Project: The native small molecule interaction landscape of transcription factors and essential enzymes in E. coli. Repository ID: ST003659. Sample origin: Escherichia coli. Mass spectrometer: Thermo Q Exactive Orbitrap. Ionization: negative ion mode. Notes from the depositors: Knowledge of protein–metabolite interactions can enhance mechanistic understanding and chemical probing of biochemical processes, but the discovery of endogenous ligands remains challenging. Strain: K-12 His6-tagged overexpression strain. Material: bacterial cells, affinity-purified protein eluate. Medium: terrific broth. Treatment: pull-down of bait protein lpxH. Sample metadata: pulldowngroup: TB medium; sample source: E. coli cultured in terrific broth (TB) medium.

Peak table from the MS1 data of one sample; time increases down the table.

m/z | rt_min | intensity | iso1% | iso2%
413.180 | 7.32 | 4.5e4 | - | -
256.819 | 7.32 | 4.0e4 | - | -
229.965 | 7.32 | 3.8e4 | - | -
411.093 | 7.36 | 7.9e4 | - | -
467.373 | 7.36 | 4.9e4 | - | -
315.057 | 7.40 | 3.8e4 | - | -
135.080 | 7.40 | 3.7e4 | - | -
411.347 | 7.42 | 4.5e4 | - | -
125.899 | 7.44 | 1.2e5 | - | -
243.018 | 7.44 | 6.0e4 | - | -
385.186 | 7.44 | 4.7e4 | - | -
197.154 | 7.44 | 3.8e4 | - | -
429.212 | 7.46 | 4.2e4 | - | -
225.149 | 7.46 | 4.1e4 | - | -
401.218 | 7.46 | 4.1e4 | - | -
297.170 | 7.46 | 3.6e4 | - | -
223.133 | 7.48 | 6.8e4 | - | -
227.055 | 7.48 | 3.7e4 | - | -
169.016 | 7.50 | 5.0e4 | - | -
189.131 | 7.50 | 4.1e4 | - | -
401.327 | 7.50 | 3.5e4 | - | -
468.243 | 7.52 | 5.6e4 | - | -
337.184 | 7.52 | 5.5e4 | - | -
220.178 | 7.52 | 5.4e4 | - | -
123.080 | 7.52 | 3.3e4 | - | -
136.006 | 7.54 | 1.2e5 | - | -
125.899 | 7.54 | 1.1e5 | - | -
399.990 | 7.54 | 1.1e5 | - | -
708.455 | 7.54 | 8.0e4 | - | -
409.165 | 7.54 | 7.0e4 | - | -
311.974 | 7.54 | 5.8e4 | - | -
339.181 | 7.54 | 5.0e4 | - | -
499.149 | 7.54 | 5.0e4 | - | -
181.086 | 7.54 | 4.7e4 | - | -
375.024 | 7.58 | 6.6e4 | - | -
297.279 | 7.58 | 5.8e4 | - | -
181.035 | 7.58 | 4.9e4 | - | -
431.228 | 7.58 | 4.4e4 | - | -
193.086 | 7.58 | 4.1e4 | - | -
373.045 | 7.58 | 3.4e4 | - | -
133.065 | 7.60 | 9.8e4 | - | -
164.060 | 7.60 | 5.8e4 | - | -
219.102 | 7.60 | 5.0e4 | - | -
200.055 | 7.62 | 6.8e4 | - | -
423.260 | 7.62 | 4.4e4 | - | -
196.061 | 7.62 | 4.1e4 | - | -
149.951 | 7.62 | 3.8e4 | - | -
327.253 | 7.62 | 3.6e4 | - | -
274.138 | 7.62 | 3.4e4 | - | -
470.261 | 7.64 | 9.0e4 | 40 | -
439.379 | 7.66 | 1.3e5 | - | -
439.125 | 7.66 | 6.3e4 | - | -
265.263 | 7.68 | 3.8e4 | - | -
391.251 | 7.70 | 3.8e4 | - | -
509.420 | 7.72 | 7.1e4 | - | -
136.039 | 7.72 | 4.0e4 | - | -
160.060 | 7.74 | 1.3e5 | - | -
237.113 | 7.74 | 4.2e4 | - | -
211.060 | 7.74 | 3.7e4 | - | -
281.103 | 7.74 | 3.6e4 | - | -
252.059 | 7.76 | 9.0e4 | - | -
435.260 | 7.78 | 6.3e4 | - | -
170.045 | 7.80 | 5.6e4 | - | -
399.238 | 7.80 | 4.2e4 | - | -
353.215 | 7.82 | 7.6e4 | - | -
154.050 | 7.82 | 4.7e4 | - | -
232.090 | 7.82 | 4.6e4 | - | -
200.173 | 7.82 | 4.4e4 | - | -
138.018 | 7.82 | 4.2e4 | - | -
125.898 | 7.84 | 1.2e5 | - | -
364.270 | 7.84 | 1.1e5 | - | -
418.252 | 7.84 | 5.0e4 | - | -
193.086 | 7.84 | 4.4e4 | - | -
196.061 | 7.84 | 4.3e4 | - | -
149.955 | 7.84 | 4.1e4 | - | -
166.039 | 7.86 | 1.2e5 | - | -
241.056 | 7.86 | 6.6e4 | - | -
230.986 | 7.86 | 5.6e4 | - | -
393.213 | 7.86 | 3.8e4 | - | -
130.058 | 7.86 | 3.4e4 | - | -
240.058 | 7.88 | 7.5e4 | - | -
309.280 | 7.90 | 7.6e4 | - | -
405.213 | 7.90 | 4.7e4 | - | -
230.945 | 7.92 | 5.6e4 | - | -
437.399 | 7.92 | 4.6e4 | - | -
108.995 | 7.92 | 4.1e4 | - | -
140.985 | 7.92 | 3.3e4 | - | -
261.189 | 7.94 | 6.0e4 | - | -
170.118 | 7.94 | 5.3e4 | - | -
171.084 | 7.94 | 4.5e4 | - | -
363.202 | 7.94 | 4.3e4 | - | -
125.899 | 7.96 | 1.0e5 | - | -
202.071 | 7.96 | 5.5e4 | - | -
353.160 | 7.96 | 5.2e4 | - | -
177.091 | 7.96 | 4.9e4 | - | -
245.030 | 7.96 | 4.8e4 | - | -
241.180 | 7.96 | 4.2e4 | - | -
295.118 | 7.98 | 4.1e4 | - | -
385.150 | 7.98 | 3.8e4 | - | -
471.260 | 8.00 | 4.7e4 | - | -
169.122 | 8.00 | 4.2e4 | - | -
165.018 | 8.02 | 1.1e5 | - | -
345.246 | 8.02 | 8.5e4 | - | -
225.025 | 8.02 | 6.5e4 | - | -
493.426 | 8.02 | 6.3e4 | - | -
551.176 | 8.02 | 5.3e4 | - | -
261.098 | 8.02 | 5.3e4 | - | -
311.223 | 8.02 | 5.1e4 | - | -
361.186 | 8.02 | 4.8e4 | - | -
196.884 | 8.02 | 4.8e4 | - | -
253.217 | 8.02 | 4.3e4 | - | -
481.426 | 8.04 | 1.2e5 | - | -
335.171 | 8.04 | 1.0e5 | - | -
224.027 | 8.04 | 8.8e4 | - | -
244.997 | 8.04 | 8.3e4 | - | -
317.037 | 8.04 | 8.3e4 | - | -
389.076 | 8.04 | 7.6e4 | - | -
241.038 | 8.04 | 7.0e4 | - | -
219.087 | 8.04 | 6.4e4 | - | -
247.082 | 8.04 | 6.0e4 | - | -
265.262 | 8.04 | 5.5e4 | - | -
475.178 | 8.04 | 5.4e4 | - | -
445.260 | 8.04 | 5.3e4 | - | -
211.060 | 8.04 | 4.9e4 | - | -
397.187 | 8.04 | 4.7e4 | - | -
283.058 | 8.04 | 4.7e4 | - | -
231.050 | 8.04 | 4.6e4 | - | -
355.140 | 8.04 | 4.6e4 | - | -
194.045 | 8.04 | 4.6e4 | - | -
293.124 | 8.04 | 4.4e4 | - | -
107.024 | 8.04 | 4.3e4 | - | -
319.140 | 8.04 | 4.3e4 | - | -
269.175 | 8.04 | 3.9e4 | - | -
215.128 | 8.08 | 4.8e4 | - | -
540.269 | 8.10 | 5.9e4 | - | -
747.436 | 8.10 | 5.0e4 | - | -
274.137 | 8.12 | 4.4e4 | - | -
191.092 | 8.14 | 1.0e5 | - | -
220.146 | 8.16 | 7.5e4 | - | -
330.308 | 8.16 | 4.9e4 | - | -
232.924 | 8.16 | 4.2e4 | - | -
551.467 | 8.18 | 5.6e4 | - | -
138.018 | 8.18 | 4.3e4 | - | -
231.123 | 8.20 | 5.3e4 | - | -
373.045 | 8.22 | 1.2e5 | - | -
311.974 | 8.22 | 4.7e4 | - | -
136.990 | 8.22 | 4.5e4 | - | -
172.141 | 8.22 | 4.1e4 | - | -
421.281 | 8.24 | 9.4e4 | - | -
299.258 | 8.26 | 4.4e4 | - | -
247.118 | 8.26 | 4.4e4 | - | -
125.899 | 8.28 | 8.1e4 | - | -
401.218 | 8.28 | 7.1e4 | - | -
244.119 | 8.28 | 6.6e4 | - | -
325.257 | 8.28 | 6.5e4 | - | -
305.124 | 8.28 | 6.5e4 | - | -
341.288 | 8.28 | 6.1e4 | - | -
431.228 | 8.28 | 5.9e4 | - | -
189.076 | 8.28 | 5.4e4 | - | -
123.080 | 8.28 | 5.2e4 | - | -
185.100 | 8.28 | 5.2e4 | - | -
125.096 | 8.28 | 4.9e4 | - | -
141.091 | 8.30 | 8.1e4 | - | -
359.207 | 8.30 | 7.0e4 | - | -
525.218 | 8.30 | 6.5e4 | - | -
257.066 | 8.30 | 6.4e4 | - | -
349.186 | 8.30 | 6.4e4 | - | -
355.140 | 8.30 | 6.2e4 | - | -
417.212 | 8.30 | 5.8e4 | - | -
181.086 | 8.32 | 6.6e4 | - | -
461.258 | 8.32 | 6.5e4 | - | -
383.171 | 8.32 | 5.7e4 | - | -
172.060 | 8.32 | 5.5e4 | - | -
413.218 | 8.34 | 9.5e4 | - | -
132.866 | 8.34 | 7.7e4 | - | -
341.251 | 8.34 | 7.7e4 | - | -
383.280 | 8.34 | 6.0e4 | - | -
215.128 | 8.34 | 6.0e4 | - | -
344.270 | 8.34 | 5.7e4 | - | -
210.076 | 8.34 | 5.4e4 | - | -
523.473 | 8.36 | 1.2e5 | - | -
328.276 | 8.36 | 7.1e4 | - | -
327.108 | 8.36 | 6.2e4 | - | -
479.446 | 8.36 | 5.5e4 | - | -
1249.757 | 8.38 | 1.1e5 | - | -
355.340 | 8.38 | 1.0e5 | - | -
265.263 | 8.38 | 7.7e4 | - | -
369.191 | 8.38 | 6.7e4 | - | -
237.113 | 8.38 | 6.0e4 | - | -
197.117 | 8.43 | 6.6e4 | - | -
255.160 | 8.43 | 5.2e4 | - | -
242.111 | 8.45 | 6.1e4 | - | -
336.327 | 8.47 | 1.2e5 | - | -
343.303 | 8.47 | 1.2e5 | - | -
415.197 | 8.49 | 6.5e4 | - | -
203.055 | 8.51 | 1.0e5 | - | -
661.417 | 8.51 | 1.0e5 | - | -
593.514 | 8.51 | 9.6e4 | - | -
172.097 | 8.51 | 7.0e4 | - | -
285.170 | 8.51 | 6.5e4 | - | -
401.291 | 8.53 | 1.2e5 | - | -
180.841 | 8.53 | 9.4e4 | - | -
325.165 | 8.53 | 7.9e4 | - | -
303.236 | 8.55 | 1.2e5 | - | -
178.843 | 8.55 | 1.1e5 | - | -
161.912 | 8.55 | 1.1e5 | - | -
373.045 | 8.55 | 8.4e4 | - | -
429.212 | 8.55 | 8.3e4 | - | -
339.145 | 8.55 | 8.2e4 | - | -
401.181 | 8.63 | 8.4e4 | - | -
417.213 | 8.63 | 7.7e4 | - | -
648.418 | 8.65 | 1.2e5 | - | -
415.233 | 8.65 | 1.1e5 | - | -
341.124 | 8.65 | 1.1e5 | - | -
746.462 | 8.65 | 1.1e5 | - | -
151.987 | 8.65 | 1.1e5 | - | -
461.258 | 8.65 | 1.0e5 | - | -
257.066 | 8.65 | 1.0e5 | - | -
401.254 | 8.65 | 1.0e5 | - | -
359.298 | 8.65 | 9.9e4 | - | -
339.290 | 8.65 | 9.8e4 | - | -
373.150 | 8.65 | 8.7e4 | - | -
371.207 | 8.65 | 8.6e4 | - | -
297.170 | 8.65 | 8.1e4 | - | -
246.106 | 8.65 | 8.0e4 | - | -
281.103 | 8.65 | 7.2e4 | - | -
185.100 | 8.67 | 9.9e4 | - | -
228.087 | 8.67 | 9.3e4 | - | -
173.956 | 8.67 | 7.2e4 | - | -
358.278 | 8.69 | 9.5e4 | - | -
168.019 | 8.69 | 8.3e4 | - | -
216.087 | 8.69 | 7.9e4 | - | -
390.257 | 8.71 | 1.2e5 | - | -
172.097 | 8.71 | 1.2e5 | - | -
477.288 | 8.71 | 1.1e5 | - | -
333.155 | 8.71 | 8.9e4 | - | -
201.040 | 8.71 | 7.8e4 | - | -
325.129 | 8.71 | 7.7e4 | - | -
275.150 | 8.73 | 1.1e5 | - | -
402.006 | 8.73 | 8.3e4 | - | -
198.113 | 8.76 | 1.1e5 | - | -
551.343 | 8.76 | 1.1e5 | - | -
229.144 | 8.76 | 9.6e4 | - | -
169.016 | 8.76 | 8.1e4 | - | -
374.272 | 8.78 | 1.0e5 | - | -
212.092 | 8.78 | 1.0e5 | - | -
174.076 | 8.80 | 9.4e4 | - | -
122.023 | 8.82 | 9.9e4 | - | -
467.250 | 8.84 | 1.2e5 | - | -
433.298 | 8.84 | 1.1e5 | - | -
136.039 | 8.84 | 1.1e5 | - | -
355.176 | 8.86 | 1.2e5 | - | -
180.066 | 8.86 | 9.3e4 | - | -
315.181 | 8.88 | 1.2e5 | - | -
611.309 | 8.88 | 1.1e5 | - | -
170.995 | 8.88 | 1.1e5 | - | -
261.134 | 8.88 | 1.1e5 | - | -
355.140 | 8.88 | 1.1e5 | - | -
333.155 | 8.88 | 1.0e5 | - | -
271.155 | 8.88 | 1.0e5 | - | -
153.018 | 8.88 | 1.0e5 | - | -
243.051 | 8.88 | 9.4e4 | - | -
616.319 | 8.90 | 1.2e5 | - | -
169.069 | 8.90 | 9.3e4 | - | -
369.155 | 8.90 | 9.3e4 | - | -
529.267 | 8.92 | 1.1e5 | - | -
439.246 | 8.94 | 1.2e5 | - | -
158.081 | 8.94 | 1.2e5 | - | -
528.247 | 8.94 | 1.2e5 | - | -
216.087 | 8.94 | 1.1e5 | - | -
178.993 | 8.94 | 8.8e4 | - | -
387.166 | 8.96 | 1.2e5 | - | -
203.055 | 8.96 | 9.7e4 | - | -
183.102 | 8.98 | 1.2e5 | - | -
283.082 | 8.98 | 1.0e5 | - | -
170.045 | 8.98 | 1.0e5 | - | -
229.144 | 8.98 | 9.0e4 | - | -
551.343 | 9.00 | 1.1e5 | - | -
339.290 | 9.00 | 1.1e5 | - | -
189.076 | 9.00 | 9.7e4 | - | -
451.035 | 9.03 | 1.1e5 | - | -
183.011 | 9.03 | 1.0e5 | - | -
401.181 | 9.05 | 1.1e5 | - | -
227.165 | 9.05 | 1.1e5 | - | -
281.103 | 9.05 | 9.8e4 | - | -
417.249 | 9.05 | 9.7e4 | - | -
299.186 | 9.07 | 1.2e5 | - | -
355.140 | 9.07 | 8.9e4 | - | -
180.066 | 9.15 | 1.2e5 | - | -
143.047 | 9.15 | 1.0e5 | - | -
123.007 | 9.15 | 8.8e4 | - | -
718.572 | 9.17 | 9.7e4 | - | -
122.023 | 9.19 | 1.1e5 | - | -
130.943 | 9.19 | 1.0e5 | - | -
163.075 | 9.23 | 1.0e5 | - | -
151.075 | 9.23 | 8.9e4 | - | -
283.191 | 9.25 | 1.0e5 | - | -
534.302 | 9.25 | 9.7e4 | - | -
179.070 | 9.25 | 8.8e4 | - | -
343.158 | 9.25 | 8.7e4 | - | -
325.165 | 9.27 | 1.0e5 | - | -
369.155 | 9.27 | 8.9e4 | - | -
118.013 | 9.31 | 1.0e5 | - | -
551.343 | 9.32 | 1.3e5 | - | -
152.985 | 9.32 | 1.2e5 | - | -
165.054 | 9.32 | 1.2e5 | - | -
194.081 | 9.32 | 1.2e5 | - | -
425.231 | 9.32 | 1.2e5 | - | -
267.124 | 9.32 | 1.2e5 | - | -
327.108 | 9.32 | 1.1e5 | - | -
747.437 | 9.32 | 1.1e5 | - | -
401.181 | 9.32 | 1.0e5 | - | -
165.018 | 9.32 | 9.6e4 | - | -
193.061 | 9.32 | 9.5e4 | - | -
243.051 | 9.32 | 9.3e4 | - | -
389.181 | 9.34 | 1.2e5 | - | -
195.102 | 9.34 | 1.1e5 | - | -
185.100 | 9.34 | 1.0e5 | - | -
124.998 | 9.34 | 9.6e4 | - | -
154.013 | 9.34 | 9.0e4 | - | -
207.138 | 9.36 | 1.2e5 | - | -
214.024 | 9.36 | 1.0e5 | - | -
183.010 | 9.36 | 9.9e4 | - | -
158.081 | 9.38 | 1.2e5 | - | -
123.007 | 9.38 | 1.1e5 | - | -
274.137 | 9.38 | 9.9e4 | - | -
553.341 | 9.38 | 9.3e4 | - | -
129.091 | 9.40 | 1.3e5 | - | -
283.082 | 9.40 | 9.2e4 | - | -
199.133 | 9.42 | 1.2e5 | - | -
179.074 | 9.42 | 1.1e5 | - | -
970.222 | 9.42 | 1.1e5 | - | -
191.107 | 9.44 | 1.1e5 | - | -
541.338 | 9.44 | 9.5e4 | - | -
166.043 | 9.48 | 1.1e5 | - | -
149.060 | 9.48 | 8.9e4 | - | -
169.015 | 9.50 | 9.1e4 | - | -
675.326 | 9.52 | 1.0e5 | - | -
130.050 | 9.52 | 9.3e4 | - | -
369.155 | 9.54 | 1.1e5 | - | -
281.103 | 9.54 | 9.9e4 | - | -
227.055 | 9.54 | 9.7e4 | - | -
231.050 | 9.57 | 1.2e5 | - | -
152.985 | 9.57 | 1.1e5 | - | -
143.047 | 9.57 | 9.6e4 | - | -
246.106 | 9.59 | 1.2e5 | - | -
139.006 | 9.59 | 9.8e4 | - | -
231.175 | 9.61 | 1.1e5 | - | -
201.040 | 9.61 | 1.1e5 | - | -
248.080 | 9.63 | 1.2e5 | - | -
451.538 | 9.63 | 1.2e5 | - | -
415.233 | 9.65 | 1.0e5 | - | -
247.118 | 9.65 | 9.9e4 | - | -
169.032 | 9.65 | 9.6e4 | - | -
226.108 | 9.65 | 8.4e4 | - | -
194.988 | 9.65 | 8.1e4 | - | -
227.165 | 9.69 | 1.0e5 | - | -
389.181 | 9.71 | 1.2e5 | - | -
424.262 | 9.71 | 8.5e4 | - | -
747.438 | 9.71 | 7.9e4 | - | -
714.300 | 9.75 | 1.2e5 | - | -
529.288 | 9.75 | 9.8e4 | - | -
181.086 | 9.75 | 7.8e4 | - | -
130.930 | 9.75 | 7.8e4 | - | -
367.357 | 9.77 | 1.0e5 | - | -
257.066 | 9.81 | 1.0e5 | - | -
611.309 | 9.81 | 1.0e5 | - | -
142.005 | 9.81 | 6.9e4 | - | -
152.985 | 9.83 | 8.6e4 | - | -
448.334 | 9.84 | 9.5e4 | - | -
112.998 | 9.84 | 9.0e4 | - | -
347.262 | 9.84 | 7.9e4 | - | -
274.137 | 9.84 | 7.9e4 | - | -
283.082 | 9.84 | 7.7e4 | - | -
178.993 | 9.86 | 8.7e4 | - | -
